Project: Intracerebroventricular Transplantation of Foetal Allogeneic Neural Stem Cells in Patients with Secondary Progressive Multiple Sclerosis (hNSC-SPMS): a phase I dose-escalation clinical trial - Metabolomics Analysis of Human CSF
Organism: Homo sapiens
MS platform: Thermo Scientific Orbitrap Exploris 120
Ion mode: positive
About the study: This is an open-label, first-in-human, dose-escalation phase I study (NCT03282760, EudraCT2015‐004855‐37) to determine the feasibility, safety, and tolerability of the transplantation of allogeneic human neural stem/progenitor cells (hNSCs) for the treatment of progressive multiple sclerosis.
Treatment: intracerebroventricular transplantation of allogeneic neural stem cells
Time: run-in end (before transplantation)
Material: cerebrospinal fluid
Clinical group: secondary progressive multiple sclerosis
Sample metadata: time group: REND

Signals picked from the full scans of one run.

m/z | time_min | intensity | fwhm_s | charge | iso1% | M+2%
159.969 | 1.35 | 1.4e6 | 57 | - | - | -
90.009 | 1.39 | 8.4e5 | 65 | - | - | -
166.086 | 1.43 | 2.3e6 | 14 | 1 | 10 | -
141.959 | 1.44 | 3.4e6 | 56 | - | - | -
100.076 | 1.55 | 1.2e6 | 22 | - | - | -
158.961 | 1.64 | 2.0e6 | 45 | - | - | -
384.115 | 1.73 | 1.2e6 | 1 | 1 | 16 | -
74.096 | 1.75 | 2.2e6 | 59 | - | - | -
298.097 | 1.76 | 1.1e6 | 1 | - | - | -
146.980 | 1.77 | 6.3e6 | 8 | - | - | -
185.128 | 1.77 | 5.7e6 | 1 | 1 | 9 | -
207.110 | 1.77 | 3.5e6 | 1 | 1 | 10 | -
258.116 | 1.77 | 1.8e6 | 1 | - | - | -
121.966 | 1.77 | 1.1e6 | 22 | - | - | -
205.097 | 1.78 | 1.4e7 | 1 | 1 | 12 | -
188.071 | 1.78 | 1.1e7 | 1 | 1 | 13 | -
181.072 | 1.78 | 2.8e6 | 1 | 1 | 8 | -
95.061 | 1.79 | 2.5e6 | 2 | 1 | 3 | -
152.071 | 1.79 | 3.0e7 | 2 | 1 | 9 | -
251.995 | 1.79 | 9.7e5 | 1 | 1 | 9 | -
144.525 | 1.80 | 1.4e6 | 1 | - | - | -
157.084 | 1.80 | 9.9e5 | 1 | - | - | -
130.159 | 1.81 | 3.5e6 | 1 | 1 | 8 | -
245.096 | 1.82 | 1.5e6 | 1 | - | - | -
241.204 | 1.82 | 2.3e6 | 1 | 2 | 28 | -
305.222 | 1.82 | 1.7e6 | 1 | - | - | -
114.092 | 1.82 | 9.0e5 | 1 | - | - | -
195.088 | 1.83 | 2.1e6 | 1 | - | - | -
197.128 | 1.83 | 1.6e6 | 1 | - | - | -
156.102 | 1.84 | 3.5e6 | 1 | - | - | -
180.102 | 1.84 | 1.3e6 | 1 | - | - | -
98.512 | 1.85 | 2.1e7 | 65 | - | - | -
372.159 | 1.85 | 6.1e6 | 1 | - | - | -
374.156 | 1.85 | 1.8e6 | 1 | - | - | -
404.236 | 1.85 | 1.2e6 | 84 | - | - | -
131.974 | 1.85 | 8.9e5 | 59 | - | - | -
89.507 | 1.86 | 1.3e7 | 59 | - | - | -
211.144 | 1.86 | 3.2e6 | 1 | 1 | 12 | -
113.964 | 1.87 | 4.7e6 | 16 | - | - | -
99.512 | 1.87 | 1.5e6 | 2 | - | - | -
97.515 | 1.87 | 1.4e6 | 67 | - | - | -
289.227 | 1.87 | 3.5e6 | 1 | 1 | 20 | -
118.528 | 1.87 | 9.7e5 | 58 | - | - | -
171.099 | 1.88 | 2.8e6 | 1 | 1 | 7 | -
112.018 | 1.88 | 1.7e6 | 16 | - | - | -
403.233 | 1.89 | 5.5e6 | 85 | - | - | -
154.990 | 1.90 | 4.6e6 | 12 | 1 | 3 | -
110.020 | 1.90 | 2.2e7 | 14 | - | - | -
110.522 | 1.90 | 2.0e6 | 14 | - | - | -
109.023 | 1.91 | 1.4e6 | 13 | - | - | -
99.512 | 1.93 | 1.2e6 | 2 | - | - | -
182.985 | 1.93 | 8.7e6 | 2 | 1 | 5 | 7
111.020 | 1.93 | 4.2e6 | 15 | - | - | -
167.055 | 1.94 | 7.4e6 | 1 | 1 | 5 | 8
149.045 | 1.94 | 6.1e6 | 1 | 1 | 4 | 6
190.071 | 1.94 | 3.7e6 | 1 | 1 | 6 | 6
185.115 | 1.95 | 5.7e6 | 2 | 1 | 9 | -
163.133 | 1.95 | 1.2e6 | 2 | 1 | 9 | -
99.512 | 1.95 | 1.2e6 | 2 | - | - | -
147.004 | 1.95 | 8.6e5 | 1 | - | - | -
425.215 | 1.97 | 1.9e6 | 21 | 1 | 22 | 3
114.073 | 1.98 | 1.3e7 | 1 | 1 | 6 | 4
144.982 | 1.98 | 1.6e7 | 22 | - | - | -
146.980 | 1.98 | 8.1e6 | 14 | - | - | -
274.274 | 1.98 | 3.8e6 | 1 | 1 | 17 | -
226.180 | 2.00 | 4.1e6 | 1 | - | - | -
244.191 | 2.00 | 3.4e6 | 1 | - | - | -
266.173 | 2.00 | 1.9e6 | 1 | - | - | -
407.756 | 2.00 | 1.2e6 | 12 | 2 | 51 | -
387.274 | 2.01 | 1.0e6 | 2 | 1 | 26 | -
427.267 | 2.01 | 8.2e6 | 2 | 1 | 24 | 3
375.217 | 2.01 | 3.6e6 | 1 | 1 | 22 | -
230.248 | 2.03 | 8.0e5 | 1 | 1 | 12 | -
343.296 | 2.05 | 8.1e5 | 1 | - | - | -
227.164 | 2.05 | 1.1e6 | 1 | - | - | -
295.227 | 2.06 | 2.0e6 | 2 | 1 | 16 | -
353.230 | 2.07 | 4.3e6 | 1 | 1 | 18 | -
331.248 | 2.07 | 3.9e6 | 1 | 1 | 18 | -
299.110 | 2.07 | 2.2e6 | 1 | 1 | 14 | -
313.237 | 2.07 | 8.5e5 | 2 | 1 | 21 | -
427.267 | 2.07 | 4.5e6 | 1 | 1 | 24 | 3
405.285 | 2.07 | 9.9e5 | 1 | 1 | 22 | -
206.513 | 2.07 | 8.7e5 | 1 | 2 | 15 | -
261.110 | 2.10 | 8.4e5 | 1 | - | - | -
250.178 | 2.11 | 1.4e6 | 1 | 1 | 15 | -
228.196 | 2.11 | 2.5e6 | 1 | 1 | 14 | -
213.146 | 2.11 | 1.1e6 | 1 | 1 | 12 | -
782.568 | 2.12 | 1.0e7 | 1 | 1 | 45 | 11
224.064 | 2.12 | 9.2e6 | 1 | 1 | 7 | 7
182.985 | 2.12 | 6.1e6 | 1 | 1 | 6 | 8
226.951 | 2.12 | 5.2e6 | 1 | 1 | 3 | -
90.977 | 2.12 | 4.7e6 | 1 | - | - | -
808.583 | 2.12 | 4.5e6 | 1 | 1 | 49 | -
810.602 | 2.12 | 2.4e6 | 11 | 1 | 50 | -
141.959 | 2.12 | 2.4e6 | 1 | - | - | -
832.583 | 2.12 | 2.1e6 | 1 | 1 | 46 | -
158.964 | 2.12 | 1.9e6 | 1 | - | - | -
850.555 | 2.12 | 1.7e6 | 1 | 1 | 46 | 13
248.059 | 2.12 | 1.5e6 | 1 | 1 | 7 | 11
445.120 | 2.12 | 1.4e6 | 1 | 1 | 27 | 22
